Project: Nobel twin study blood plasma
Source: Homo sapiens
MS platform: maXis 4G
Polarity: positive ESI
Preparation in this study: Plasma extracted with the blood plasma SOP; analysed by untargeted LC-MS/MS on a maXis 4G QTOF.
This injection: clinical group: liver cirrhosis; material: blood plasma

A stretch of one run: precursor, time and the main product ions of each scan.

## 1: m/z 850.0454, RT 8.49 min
picco 808.0077: 100; picco 184.0727: 55;
picco 850.0389: 16; picco 809.0073: 10;
picco 185.0779: 8; picco 675.9641: 8;
picco 299.9247: 7; picco 635.9677: 6;
picco 319.1486: 6; picco 571.2772: 5;
picco 682.4165: 5; picco 341.2190: 5;
picco 847.5583: 5; picco 210.9158: 5;
picco 318.1832: 5; picco 392.2567: 5;
picco 271.1192: 4; picco 376.2356: 4

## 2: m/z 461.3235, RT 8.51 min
picco 184.0736: 100; picco 461.3246: 66;
picco 124.9996: 27; picco 86.0953: 13;
picco 459.3148: 9; picco 427.3245: 5;
picco 443.3081: 4; picco 185.0809: 4;
picco 411.3304: 4; picco 121.1002: 3;
picco 347.2229: 3; picco 99.0793: 3;
picco 409.3048: 3; picco 126.0027: 3;
picco 423.2473: 3; picco 161.0970: 3;
picco 80.9735: 2; picco 347.2876: 2

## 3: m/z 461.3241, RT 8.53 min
picco 184.0737: 100; picco 461.3250: 33;
picco 124.9989: 24; picco 86.0971: 5;
picco 185.0812: 5; picco 459.3049: 4;
picco 331.2696: 3; picco 381.3201: 3;
picco 301.2127: 2; picco 97.1056: 2;
picco 223.1832: 2

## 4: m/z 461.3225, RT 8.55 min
picco 184.0732: 100; picco 124.9998: 20;
picco 461.3279: 17; picco 459.3231: 9;
picco 86.0984: 9; picco 445.3290: 5;
picco 427.3227: 4; picco 95.0841: 4;
picco 159.0816: 3; picco 109.1028: 3;
picco 159.1150: 3; picco 155.0892: 3;
picco 127.0753: 2; picco 199.1470: 2;
picco 446.3297: 2; picco 399.3315: 2;
picco 425.3031: 2; picco 439.2970: 2

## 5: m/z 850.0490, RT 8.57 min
picco 808.0062: 100; picco 184.0726: 58;
picco 808.9935: 27; picco 847.5520: 18;
picco 86.0953: 16; picco 460.0107: 11;
picco 675.9673: 11; picco 227.9263: 10;
picco 846.5497: 10; picco 223.9322: 9;
picco 583.9879: 9; picco 541.1203: 9;
picco 276.0065: 9; picco 297.1330: 8;
picco 337.2374: 8; picco 520.3233: 8;
picco 317.9473: 8; picco 748.5661: 8

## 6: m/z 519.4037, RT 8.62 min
picco 519.4037: 100; picco 223.1713: 92;
picco 184.0723: 77; picco 163.1462: 58;
picco 345.2800: 54; picco 205.1616: 40;
picco 224.1761: 34; picco 501.3994: 32;
picco 517.3534: 23; picco 95.0826: 22;
picco 275.1972: 19; picco 247.2036: 17;
picco 187.1530: 17; picco 310.2567: 16;
picco 121.0995: 15; picco 363.2915: 15;
picco 215.1829: 15; picco 345.2526: 15

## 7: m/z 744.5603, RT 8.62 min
picco 184.0734: 100; picco 744.5596: 31;
picco 742.5707: 5; picco 185.0758: 4;
picco 186.0776: 4; picco 124.9941: 3;
picco 299.0613: 3; picco 621.3022: 3;
picco 539.3740: 3; picco 206.9674: 2;
picco 310.3029: 2; picco 364.1917: 2;
picco 308.2924: 2; picco 310.6655: 2;
picco 276.1006: 2; picco 567.2220: 2;
picco 98.9846: 2

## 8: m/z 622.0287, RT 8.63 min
picco 622.0294: 100; picco 184.0748: 11;
picco 540.0093: 8; picco 477.9979: 6;
picco 620.4289: 5; picco 331.9541: 5;
picco 321.2476: 5; picco 558.0051: 4;
picco 269.9435: 3; picco 227.0749: 3;
picco 133.0979: 3; picco 415.9699: 3;
picco 182.2242: 3; picco 249.9299: 3;
picco 216.1832: 3; picco 119.0847: 3;
picco 337.0157: 3; picco 602.4496: 3

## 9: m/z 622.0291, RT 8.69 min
picco 622.0316: 100; picco 245.9403: 12;
picco 331.9492: 7; picco 269.9397: 6;
picco 227.9246: 6; picco 415.9725: 6;
picco 540.0145: 6; picco 455.9875: 5;
picco 254.9261: 5; picco 225.9305: 4;
picco 248.9152: 4; picco 549.3052: 4;
picco 184.0745: 4; picco 228.9125: 4;
picco 289.9405: 4; picco 478.9840: 4;
picco 247.9230: 4; picco 243.9382: 3

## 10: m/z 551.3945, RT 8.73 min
picco 551.3903: 100; picco 155.1017: 17;
picco 528.9945: 16; picco 184.0744: 15;
picco 367.1940: 14; picco 527.9927: 14;
picco 422.7664: 13; picco 203.1464: 13;
picco 528.4977: 13; picco 511.3427: 12;
picco 497.3564: 12; picco 533.3875: 12;
picco 549.3724: 12; picco 538.9927: 10;
picco 159.1156: 10; picco 370.1991: 10;
picco 530.2942: 10; picco 117.9713: 9

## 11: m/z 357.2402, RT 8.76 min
picco 357.2414: 100; picco 355.2792: 25;
picco 339.2458: 7; picco 77.0086: 6;
picco 184.0677: 6; picco 166.0635: 5;
picco 197.0135: 5; picco 173.1302: 5;
picco 245.2271: 5; picco 311.2677: 5;
picco 355.2185: 4; picco 196.9509: 4;
picco 243.2099: 4; picco 115.0550: 4;
picco 129.0694: 4; picco 355.1251: 4;
picco 325.1345: 3; picco 189.1543: 3

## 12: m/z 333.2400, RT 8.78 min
picco 333.2388: 100; picco 331.3030: 15;
picco 331.2115: 14; picco 159.1223: 8;
picco 95.0846: 8; picco 271.1603: 6;
picco 81.0702: 6; picco 125.9436: 6;
picco 285.2278: 6; picco 315.2692: 6;
picco 134.1043: 6; picco 287.1425: 6;
picco 135.0827: 5; picco 207.1665: 5;
picco 272.2454: 5; picco 315.2372: 5;
picco 185.0959: 5; picco 145.0994: 4

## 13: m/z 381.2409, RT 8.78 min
picco 381.2404: 100; picco 361.2740: 13;
picco 125.1335: 8; picco 333.2805: 7;
picco 223.1639: 7; picco 166.1712: 7;
picco 217.1556: 7; picco 262.2558: 7;
picco 169.0098: 6; picco 205.1625: 6;
picco 294.1601: 6; picco 335.2784: 6;
picco 165.0222: 6; picco 303.1963: 6;
picco 339.1676: 6; picco 139.1115: 6;
picco 339.2168: 6; picco 194.1394: 5

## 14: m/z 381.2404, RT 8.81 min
picco 381.2402: 100; picco 362.2848: 22;
picco 343.2657: 19; picco 361.2737: 13;
picco 379.1982: 12; picco 123.0786: 11;
picco 91.0545: 11; picco 109.1022: 10;
picco 121.0994: 10; picco 315.2648: 10;
picco 364.2615: 9; picco 147.1151: 8;
picco 258.1497: 8; picco 213.1642: 8;
picco 345.2810: 8; picco 344.2673: 8;
picco 269.1903: 8; picco 231.2128: 7

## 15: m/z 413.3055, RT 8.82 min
picco 413.3045: 100; picco 337.2123: 29;
picco 320.2013: 22; picco 367.3015: 19;
picco 184.0760: 18; picco 199.1466: 18;
picco 319.1946: 17; picco 392.2541: 16;
picco 411.0984: 15; picco 153.1632: 15;
picco 203.0898: 15; picco 411.3389: 15;
picco 312.3011: 14; picco 239.1747: 14;
picco 253.1891: 14; picco 398.7678: 14;
picco 130.0609: 14; picco 276.0561: 14

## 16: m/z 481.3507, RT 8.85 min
picco 479.3695: 100; picco 481.3484: 65;
picco 339.2498: 21; picco 119.0896: 17;
picco 416.7959: 15; picco 151.1130: 15;
picco 445.3380: 15; picco 295.2259: 14;
picco 147.1190: 13; picco 429.3495: 12;
picco 259.2049: 12; picco 127.1120: 12;
picco 361.2839: 12; picco 478.3214: 12;
picco 90.9998: 11; picco 478.3535: 11;
picco 207.1366: 10; picco 463.3390: 10

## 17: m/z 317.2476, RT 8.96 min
picco 317.2498: 100; picco 267.2093: 26;
picco 175.1461: 24; picco 299.2617: 22;
picco 119.0830: 21; picco 117.0637: 20;
picco 143.0812: 20; picco 244.2163: 18;
picco 135.0788: 16; picco 83.0865: 16;
picco 145.0998: 16; picco 297.1371: 16;
picco 105.0689: 15; picco 170.0983: 15;
picco 149.0924: 14; picco 159.0828: 14;
picco 151.1462: 13; picco 189.1588: 13

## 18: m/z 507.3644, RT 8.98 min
picco 507.3643: 100; picco 227.1262: 41;
picco 505.3488: 31; picco 339.2514: 22;
picco 340.2497: 8; picco 279.2299: 6;
picco 371.2790: 6; picco 225.1100: 5;
picco 228.1321: 5; picco 487.3531: 5;
picco 184.0741: 5; picco 357.2467: 5;
picco 413.3408: 5; picco 267.1983: 5;
picco 487.3781: 4; picco 119.0853: 4;
picco 471.3393: 4; picco 489.3518: 4

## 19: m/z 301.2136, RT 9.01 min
picco 301.2150: 100; picco 141.0563: 5;
picco 193.1169: 4; picco 285.1900: 4;
picco 286.2193: 4; picco 193.7857: 4;
picco 153.1258: 4; picco 161.1335: 4;
picco 107.0834: 3; picco 139.0778: 3;
picco 157.0082: 3; picco 121.1009: 3;
picco 131.0813: 3; picco 163.1201: 3;
picco 133.0999: 3; picco 218.2772: 3;
picco 261.0332: 3; picco 299.3569: 3

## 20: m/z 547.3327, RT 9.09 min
picco 375.1725: 100; picco 487.2986: 85;
picco 319.1097: 56; picco 263.0451: 55;
picco 431.2370: 38; picco 488.3020: 32;
picco 509.2814: 20; picco 376.1756: 17;
picco 432.2381: 9; picco 489.3064: 7;
picco 320.1126: 6; picco 264.0532: 5;
picco 377.1732: 4; picco 510.2845: 3;
picco 184.0677: 3; picco 219.1791: 3;
picco 375.1199: 3; picco 545.3688: 3

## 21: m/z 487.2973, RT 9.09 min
picco 487.2992: 100; picco 375.1725: 93;
picco 431.2354: 78; picco 263.0471: 71;
picco 319.1091: 56; picco 432.2379: 36;
picco 376.1764: 19; picco 264.0506: 13;
picco 320.1125: 12; picco 299.2553: 11;
picco 485.3256: 10; picco 281.2472: 9;
picco 433.2418: 5; picco 377.1803: 4;
picco 471.3485: 4; picco 300.2678: 3;
picco 282.2519: 3; picco 165.0683: 3

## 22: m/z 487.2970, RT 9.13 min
picco 375.1730: 100; picco 431.2365: 81;
picco 487.2997: 72; picco 263.0469: 56;
picco 319.1092: 48; picco 376.1731: 29;
picco 432.2413: 27; picco 299.2635: 19;
picco 320.1133: 11; picco 281.2469: 11;
picco 264.0505: 8; picco 433.2389: 7;
picco 485.3249: 7; picco 377.1797: 6;
picco 281.0596: 5; picco 97.0992: 3;
picco 263.2348: 3; picco 471.3505: 3

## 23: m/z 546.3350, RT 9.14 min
picco 375.1735: 100; picco 487.2964: 90;
picco 263.0458: 62; picco 319.1086: 59;
picco 431.2343: 47; picco 488.3010: 30;
picco 509.2857: 23; picco 376.1792: 21;
picco 264.0510: 10; picco 432.2402: 10;
picco 184.0707: 7; picco 320.1112: 7;
picco 489.3123: 6; picco 447.3709: 3;
picco 140.0684: 3; picco 423.2637: 3;
picco 157.1038: 3; picco 327.2014: 3

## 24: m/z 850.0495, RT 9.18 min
picco 184.0722: 100; picco 808.0092: 91;
picco 808.9995: 20; picco 675.9872: 14;
picco 846.5552: 11; picco 317.9467: 11;
picco 246.9192: 10; picco 319.9248: 9;
picco 124.9981: 8; picco 185.0791: 8;
picco 373.2234: 7; picco 153.0749: 7;
picco 835.9848: 7; picco 157.1030: 7;
picco 231.2094: 7; picco 459.2281: 7;
picco 589.5091: 7; picco 146.9829: 6

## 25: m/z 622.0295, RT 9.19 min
picco 622.0267: 100; picco 184.0737: 46;
picco 619.4825: 11; picco 540.0128: 11;
picco 267.9447: 8; picco 289.9454: 8;
picco 227.9251: 7; picco 245.9376: 5;
picco 311.9540: 5; picco 455.9911: 5;
picco 285.9503: 5; picco 393.9734: 5;
picco 287.9459: 4; picco 475.9941: 4;
picco 620.3835: 4; picco 620.4792: 4;
picco 477.9841: 4; picco 124.9978: 4

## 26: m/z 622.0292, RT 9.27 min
picco 622.0287: 100; picco 539.9990: 10;
picco 184.0713: 6; picco 619.4456: 5;
picco 393.9692: 5; picco 331.9568: 5;
picco 227.9232: 4; picco 475.9938: 4;
picco 620.4554: 4; picco 558.0046: 4;
picco 157.1287: 4; picco 603.4343: 4;
picco 212.9169: 3; picco 299.2006: 3;
picco 558.0281: 3; picco 186.0123: 3;
picco 411.9947: 3; picco 295.2267: 3

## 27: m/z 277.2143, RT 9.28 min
picco 277.2151: 100; picco 111.0442: 10;
picco 154.1360: 10; picco 236.0388: 9;
picco 149.1346: 9; picco 95.0838: 9;
picco 145.0184: 9; picco 148.8886: 8;
picco 256.1000: 8; picco 121.1008: 8;
picco 236.9787: 8; picco 253.0331: 7;
picco 105.0728: 7; picco 127.0715: 7;
picco 79.0373: 6; picco 249.0505: 6;
picco 195.9551: 6; picco 131.0861: 6

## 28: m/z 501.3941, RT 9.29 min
picco 95.0861: 100; picco 375.1697: 62;
picco 499.3286: 49; picco 393.3044: 35;
picco 499.3569: 35; picco 371.2689: 33;
picco 365.2403: 29; picco 119.0835: 29;
picco 281.2617: 27; picco 133.0992: 25;
picco 195.0973: 23; picco 133.0653: 22;
picco 217.1948: 21; picco 355.2737: 21;
picco 370.2835: 21; picco 184.1219: 21;
picco 477.2966: 21; picco 372.2605: 21

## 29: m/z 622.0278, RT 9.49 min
picco 622.0302: 100; picco 184.0731: 32;
picco 227.9287: 9; picco 539.9976: 9;
picco 541.0031: 7; picco 393.9675: 4;
picco 332.9391: 4; picco 476.0011: 4;
picco 212.9154: 4; picco 245.9419: 4;
picco 558.0244: 4; picco 336.9464: 4;
picco 620.4551: 4; picco 619.4503: 4;
picco 190.9993: 3; picco 348.2054: 3;
picco 392.1053: 3; picco 410.7547: 3

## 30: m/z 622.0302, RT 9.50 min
picco 622.0305: 100; picco 184.0748: 49;
picco 540.0104: 15; picco 393.9676: 12;
picco 245.9384: 10; picco 228.9067: 10;
picco 410.7665: 9; picco 477.9900: 8;
picco 191.9575: 8; picco 411.9799: 8;
picco 475.9948: 7; picco 619.4084: 7;
picco 618.4376: 7; picco 395.9633: 6;
picco 620.4536: 6; picco 620.3532: 6;
picco 95.0879: 6; picco 204.9750: 6

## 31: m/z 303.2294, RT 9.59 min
picco 303.2310: 100; picco 243.2333: 5;
picco 261.2467: 5; picco 105.0696: 4;
picco 117.0933: 4; picco 119.0818: 4;
picco 171.1172: 4; picco 262.2515: 4;
picco 155.0291: 3; picco 301.2534: 3;
picco 231.0821: 3; picco 179.1056: 3;
picco 301.2186: 3; picco 95.0835: 3;
picco 93.0703: 3; picco 131.9876: 3;
picco 259.1183: 3; picco 259.2360: 3

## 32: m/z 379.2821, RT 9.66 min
picco 379.2845: 100; picco 337.2014: 14;
picco 377.2961: 12; picco 337.1648: 6;
picco 313.0952: 5; picco 81.0691: 5;
picco 226.1374: 5; picco 233.1584: 5;
picco 261.2641: 5; picco 341.1096: 4;
picco 183.0300: 4; picco 371.3019: 4;
picco 121.9557: 4; picco 325.2485: 4;
picco 377.1235: 4; picco 82.0715: 4;
picco 352.1553: 4; picco 377.1622: 4

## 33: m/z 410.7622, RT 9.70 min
picco 343.1947: 100; picco 361.2101: 35;
picco 344.1990: 19; picco 410.7614: 16;
picco 362.2131: 11; picco 313.2059: 11;
picco 86.0956: 10; picco 125.0009: 9;
picco 373.3130: 8; picco 171.0322: 6;
picco 171.0021: 5; picco 85.1000: 5;
picco 337.2047: 5; picco 185.0567: 5;
picco 343.0025: 5; picco 147.0521: 4;
picco 149.1309: 4; picco 95.0864: 4

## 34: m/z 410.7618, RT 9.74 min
picco 343.1925: 100; picco 361.2052: 50;
picco 362.2100: 27; picco 410.7623: 26;
picco 86.0951: 24; picco 344.1962: 20;
picco 184.0723: 16; picco 252.0931: 12;
picco 347.1912: 12; picco 171.1099: 12;
picco 373.3110: 11; picco 374.3264: 11;
picco 212.0264: 10; picco 374.6925: 10;
picco 105.0738: 10; picco 286.1830: 10;
picco 337.1930: 10; picco 249.1223: 9

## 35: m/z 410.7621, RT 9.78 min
picco 343.1951: 100; picco 124.9980: 49;
picco 410.7619: 44; picco 361.2051: 40;
picco 344.1942: 19; picco 362.2087: 19;
picco 345.1947: 14; picco 109.0636: 14;
picco 362.8861: 11; picco 133.0997: 11;
picco 86.0981: 10; picco 363.2191: 10;
picco 82.0717: 10; picco 308.1324: 9;
picco 240.0992: 9; picco 375.3511: 9;
picco 87.0932: 9; picco 184.0712: 9

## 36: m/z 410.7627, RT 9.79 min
picco 343.1966: 100; picco 410.7628: 58;
picco 361.2074: 44; picco 344.1981: 41;
picco 86.0954: 30; picco 163.0153: 13;
picco 124.9960: 9; picco 123.1230: 9;
picco 295.1930: 8; picco 184.0742: 8;
picco 362.2064: 7; picco 175.0118: 7;
picco 187.0272: 6; picco 140.0791: 6;
picco 144.9932: 6; picco 222.0277: 6;
picco 221.1895: 6; picco 284.2583: 6

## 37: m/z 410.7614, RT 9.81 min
picco 343.1950: 100; picco 361.2061: 67;
picco 184.0750: 28; picco 344.1956: 25;
picco 86.0962: 23; picco 410.7652: 19;
picco 125.0003: 15; picco 362.2190: 12;
picco 337.2067: 12; picco 380.7562: 12;
picco 313.2035: 11; picco 158.0022: 10;
picco 359.1946: 10; picco 331.2249: 9;
picco 121.0337: 9; picco 224.0414: 9;
picco 165.0208: 9; picco 339.1461: 9

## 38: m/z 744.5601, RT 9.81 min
picco 184.0728: 100; picco 185.0779: 8;
picco 124.9995: 8; picco 742.5746: 3;
picco 86.0952: 3; picco 601.5175: 2

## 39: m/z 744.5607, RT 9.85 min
picco 184.0731: 100; picco 744.5664: 17;
picco 185.0775: 11; picco 124.9993: 4

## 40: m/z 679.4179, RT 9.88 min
picco 679.4188: 100; picco 677.3990: 6;
picco 184.0748: 5; picco 219.1723: 1;
picco 140.0729: 1; picco 163.1141: 1;
picco 149.0622: 1; picco 401.2248: 1;
picco 676.5435: 1; picco 675.5342: 1;
picco 203.1794: 1; picco 467.2344: 1;
picco 267.1208: 1; picco 508.4755: 1;
picco 591.3350: 1; picco 676.4183: 1

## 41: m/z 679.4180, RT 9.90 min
picco 679.4186: 100; picco 677.4026: 4;
picco 184.0760: 3; picco 124.9992: 2;
picco 219.1699: 2; picco 323.1820: 2;
picco 559.3609: 1; picco 578.3762: 1;
picco 324.1919: 1; picco 635.4669: 1;
picco 238.1449: 1; picco 575.3774: 1;
picco 360.2354: 1; picco 441.2430: 1;
picco 636.0759: 1; picco 410.3005: 1;
picco 228.0555: 1; picco 96.0819: 1

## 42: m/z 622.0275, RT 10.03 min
picco 622.0264: 100; picco 540.0148: 11;
picco 558.0193: 9; picco 184.0725: 8;
picco 248.9160: 7; picco 228.9105: 6;
picco 245.9362: 5; picco 247.9343: 5;
picco 242.9304: 4; picco 337.1964: 4;
picco 619.4059: 4; picco 252.9249: 4;
picco 565.3882: 4; picco 190.9795: 4;
picco 285.9445: 4; picco 619.4611: 4;
picco 207.9490: 3; picco 478.3340: 3

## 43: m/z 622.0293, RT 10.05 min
picco 622.0298: 100; picco 184.0751: 11;
picco 269.9374: 7; picco 479.3342: 7;
picco 540.0116: 6; picco 228.9118: 5;
picco 620.3935: 5; picco 287.9495: 4;
picco 254.9227: 4; picco 477.9963: 4;
picco 619.4117: 4; picco 581.3541: 4;
picco 410.2976: 4; picco 247.9344: 4;
picco 478.3368: 4; picco 583.3857: 4;
picco 415.9608: 4; picco 329.9561: 4

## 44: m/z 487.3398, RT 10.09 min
picco 487.3394: 100; picco 245.1518: 90;
picco 265.1772: 63; picco 263.1618: 52;
picco 239.1627: 26; picco 247.1678: 21;
picco 264.1644: 16; picco 246.1511: 13;
picco 485.3354: 10; picco 266.1810: 8;
picco 273.1783: 6; picco 321.2407: 5;
picco 237.1452: 4; picco 235.1327: 4;
picco 233.1480: 2; picco 416.2025: 2;
picco 301.2094: 2; picco 257.1884: 2

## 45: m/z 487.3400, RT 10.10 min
picco 487.3397: 100; picco 245.1519: 63;
picco 265.1762: 40; picco 263.1626: 37;
picco 239.1616: 18; picco 247.1679: 15;
picco 246.1542: 13; picco 264.1683: 9;
picco 266.1827: 7; picco 485.3271: 6;
picco 485.3540: 5; picco 237.1458: 4;
picco 248.1669: 3; picco 273.1842: 3;
picco 321.2401: 3; picco 163.1451: 2;
picco 301.2091: 2; picco 211.1813: 2

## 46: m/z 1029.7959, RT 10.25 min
picco 561.4135: 100; picco 562.4182: 39;
picco 491.3721: 12; picco 563.4205: 8;
picco 184.0720: 7; picco 492.3678: 6;
picco 564.4249: 3

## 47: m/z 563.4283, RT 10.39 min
picco 563.4314: 100; picco 561.4130: 34;
picco 339.2498: 32; picco 247.1658: 9;
picco 560.3977: 8; picco 340.2499: 8;
picco 283.2609: 3; picco 341.2530: 2;
picco 561.1307: 2; picco 248.1693: 2;
picco 561.3290: 2; picco 337.2321: 2;
picco 195.0022: 2; picco 265.2557: 2;
picco 478.3287: 2; picco 423.7770: 2;
picco 531.4359: 2; picco 549.4507: 2

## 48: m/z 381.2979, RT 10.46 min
picco 381.2953: 100; picco 339.1780: 33;
picco 341.1794: 27; picco 357.2021: 11;
picco 185.0077: 11; picco 184.0728: 10;
picco 131.0010: 8; picco 379.1741: 8;
picco 338.3353: 8; picco 340.1773: 7;
picco 259.0899: 7; picco 320.9107: 7;
picco 289.2541: 6; picco 359.1900: 6;
picco 353.1668: 6; picco 257.0766: 6;
picco 342.1472: 5; picco 153.0199: 5

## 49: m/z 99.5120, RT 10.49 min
picco 97.0098: 100; picco 88.0035: 92;
picco 98.0046: 32

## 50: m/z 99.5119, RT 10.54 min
picco 97.0093: 100; picco 88.0043: 59;
picco 98.0066: 16; picco 90.0361: 4

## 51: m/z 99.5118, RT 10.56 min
picco 97.0083: 100; picco 98.0064: 53;
picco 88.0019: 40; picco 78.9994: 31;
picco 83.9947: 19

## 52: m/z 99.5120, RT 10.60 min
picco 97.0093: 100; picco 88.0038: 84;
picco 83.9942: 5

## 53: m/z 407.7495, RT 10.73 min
picco 337.1673: 100; picco 184.0717: 62;
picco 339.1621: 46; picco 124.9992: 42;
picco 163.0160: 37; picco 86.0966: 36;
picco 189.0070: 32; picco 338.1700: 30;
picco 225.0388: 23; picco 407.7536: 22;
picco 340.1617: 19; picco 334.1701: 15;
picco 264.2690: 14; picco 153.9946: 14;
picco 174.9919: 14; picco 405.3768: 11;
picco 159.0080: 10; picco 191.0013: 10

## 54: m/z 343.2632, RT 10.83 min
picco 343.2657: 100; picco 311.2327: 16;
picco 119.0880: 15; picco 259.1706: 13;
picco 269.2287: 13; picco 159.1198: 13;
picco 161.1339: 13; picco 129.0704: 12;
picco 133.1024: 12; picco 146.1034: 12;
picco 167.1057: 11; picco 145.1047: 10;
picco 153.0930: 9; picco 173.1338: 9;
picco 117.0698: 9; picco 203.1748: 9;
picco 195.1149: 9; picco 184.0701: 8

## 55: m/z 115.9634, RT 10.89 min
picco 115.9638: 100; picco 110.9605: 10

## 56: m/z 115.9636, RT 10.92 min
picco 115.9627: 100; picco 104.9483: 7

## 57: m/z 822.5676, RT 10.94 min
picco 184.0734: 100; picco 804.5573: 14;
picco 820.5795: 12; picco 805.5627: 8;
picco 124.9983: 6; picco 185.0757: 5;
picco 806.5650: 4; picco 822.5685: 4;
picco 86.0961: 3

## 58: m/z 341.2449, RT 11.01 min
picco 341.2430: 100; picco 184.0743: 20;
picco 339.2098: 14; picco 150.1367: 14;
picco 275.0703: 13; picco 264.2702: 12;
picco 208.0253: 10; picco 268.9451: 10;
picco 255.0642: 9; picco 135.1211: 9;
picco 328.2000: 8; picco 172.9933: 8;
picco 133.9725: 8; picco 237.2236: 8;
picco 169.0260: 7; picco 186.9798: 7;
picco 339.1711: 6; picco 198.0652: 6

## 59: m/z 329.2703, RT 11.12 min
picco 184.0732: 100; picco 236.2394: 52;
picco 327.3461: 23; picco 86.0950: 11;
picco 237.2395: 10; picco 245.8767: 10;
picco 264.2664: 10; picco 95.0816: 8;
picco 178.9891: 6; picco 265.2769: 6;
picco 280.1758: 6; picco 129.0715: 6;
picco 93.0714: 6; picco 124.0891: 6;
picco 168.9806: 6; picco 257.2228: 6;
picco 251.2081: 5; picco 220.9078: 5

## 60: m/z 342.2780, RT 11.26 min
picco 184.0735: 100; picco 262.2532: 97;
picco 124.9985: 46; picco 263.2605: 15;
picco 342.2793: 14; picco 256.2603: 9;
picco 199.1735: 7; picco 264.2643: 5;
picco 191.1793: 5; picco 340.0621: 4;
picco 178.1590: 4; picco 257.0645: 4;
picco 201.0249: 4; picco 236.2415: 4;
picco 259.1358: 4; picco 161.0816: 4;
picco 262.0225: 4; picco 321.2927: 4

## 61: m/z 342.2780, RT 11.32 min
picco 184.0739: 100; picco 262.2521: 56;
picco 124.9991: 20; picco 263.2588: 17;
picco 185.0790: 17; picco 86.0954: 8;
picco 342.2800: 8; picco 81.0714: 6;
picco 300.2281: 6; picco 83.0853: 5;
picco 164.1518: 5; picco 323.2215: 4;
picco 85.1031: 4; picco 160.8498: 4;
picco 161.1337: 4; picco 191.1694: 4;
picco 299.0345: 4; picco 75.0549: 4

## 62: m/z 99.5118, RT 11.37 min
picco 97.0099: 100; picco 98.0088: 32;
picco 88.0033: 24; picco 79.0011: 20;
picco 95.0136: 9

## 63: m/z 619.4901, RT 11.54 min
picco 619.4933: 100; picco 617.4790: 55;
picco 339.2509: 31; picco 337.2357: 8;
picco 616.4765: 8; picco 413.9729: 5;
picco 311.9389: 4; picco 540.0120: 4;
picco 340.2498: 3; picco 267.9411: 3;
picco 331.9536: 3; picco 274.9345: 2;
picco 504.3547: 2; picco 617.3964: 2;
picco 120.0892: 2; picco 290.9232: 2;
picco 183.9529: 2; picco 245.9301: 2

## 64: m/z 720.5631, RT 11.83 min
picco 184.0733: 100; picco 720.5605: 12;
picco 124.9997: 9; picco 718.5688: 7;
picco 185.0763: 6; picco 717.5626: 5

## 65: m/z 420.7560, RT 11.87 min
picco 184.0742: 100; picco 86.0954: 45;
picco 337.1662: 39; picco 163.0117: 39;
picco 363.1836: 30; picco 239.0548: 24;
picco 339.1637: 21; picco 365.1691: 20;
picco 124.9954: 19; picco 185.0751: 19;
picco 179.0159: 18; picco 191.0010: 17;
picco 170.9989: 16; picco 219.0261: 16;
picco 156.9797: 16; picco 95.0829: 15;
picco 137.1335: 15; picco 140.9993: 15

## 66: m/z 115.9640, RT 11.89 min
picco 115.9647: 100; picco 116.0687: 29;
picco 116.0890: 6; picco 115.0884: 5

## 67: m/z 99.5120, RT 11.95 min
picco 97.0096: 100; picco 88.0042: 30;
picco 98.0064: 29; picco 78.9973: 19;
picco 87.9868: 14; picco 83.9986: 13

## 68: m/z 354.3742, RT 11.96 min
picco 354.3762: 100; picco 284.2967: 11;
picco 230.1346: 10; picco 184.0707: 8;
picco 175.0974: 6; picco 293.2210: 6;
picco 175.8525: 5; picco 196.0134: 5;
picco 230.1094: 5; picco 316.2217: 5;
picco 95.0872: 5; picco 253.1005: 4;
picco 123.1168: 3; picco 201.0264: 3;
picco 284.7806: 2

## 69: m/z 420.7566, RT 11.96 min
picco 184.0724: 100; picco 337.1701: 67;
picco 213.0406: 52; picco 229.0375: 40;
picco 420.7547: 38; picco 86.0977: 36;
picco 363.1855: 36; picco 174.9900: 35;
picco 211.0240: 31; picco 339.1682: 30;
picco 149.0257: 26; picco 184.9847: 26;
picco 329.7244: 23; picco 293.1354: 22;
picco 81.0687: 22; picco 365.1866: 22;
picco 167.0356: 21; picco 185.0077: 20

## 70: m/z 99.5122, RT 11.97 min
picco 88.0032: 100; picco 97.0093: 87;
picco 89.0020: 18; picco 78.9988: 17

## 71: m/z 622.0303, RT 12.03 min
picco 622.0290: 100; picco 619.4916: 85;
picco 620.4973: 43; picco 339.2503: 36;
picco 340.2505: 11; picco 413.9771: 6;
picco 618.5085: 6; picco 331.9513: 5;
picco 540.0007: 5; picco 373.9631: 5;
picco 227.9246: 5; picco 269.9367: 5;
picco 121.0974: 4; picco 619.2985: 4;
picco 606.5156: 4; picco 274.9258: 4;
picco 477.9925: 4; picco 620.4185: 4

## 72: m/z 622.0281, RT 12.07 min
picco 622.0279: 100; picco 619.4930: 84;
picco 620.4926: 46; picco 339.2517: 36;
picco 340.2627: 9; picco 540.0031: 8;
picco 290.9229: 5; picco 269.9355: 5;
picco 184.0762: 5; picco 393.9746: 4;
picco 619.4152: 4; picco 268.9221: 4;
picco 311.2934: 4; picco 243.9225: 3;
picco 586.4948: 3; picco 167.1824: 3;
picco 337.2717: 3; picco 419.3996: 3

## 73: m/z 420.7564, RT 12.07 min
picco 184.0724: 100; picco 337.1668: 76;
picco 363.1833: 58; picco 124.9982: 52;
picco 211.0303: 43; picco 86.0951: 39;
picco 189.0029: 34; picco 156.9779: 26;
picco 229.0348: 26; picco 152.9954: 24;
picco 184.9827: 24; picco 155.0000: 23;
picco 199.0208: 23; picco 360.1923: 22;
picco 191.0063: 20; picco 165.0254: 20;
picco 174.9848: 20; picco 197.0101: 19

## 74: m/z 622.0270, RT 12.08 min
picco 622.0308: 100; picco 619.4934: 100;
picco 339.2527: 53; picco 620.4886: 34;
picco 340.2527: 9; picco 339.2057: 6;
picco 287.9486: 5; picco 125.9885: 5;
picco 289.9326: 5; picco 558.0232: 5;
picco 171.9604: 4; picco 309.9567: 4;
picco 184.0729: 4; picco 477.9733: 4;
picco 123.1156: 4; picco 223.1020: 4;
picco 540.0237: 4; picco 147.0800: 4
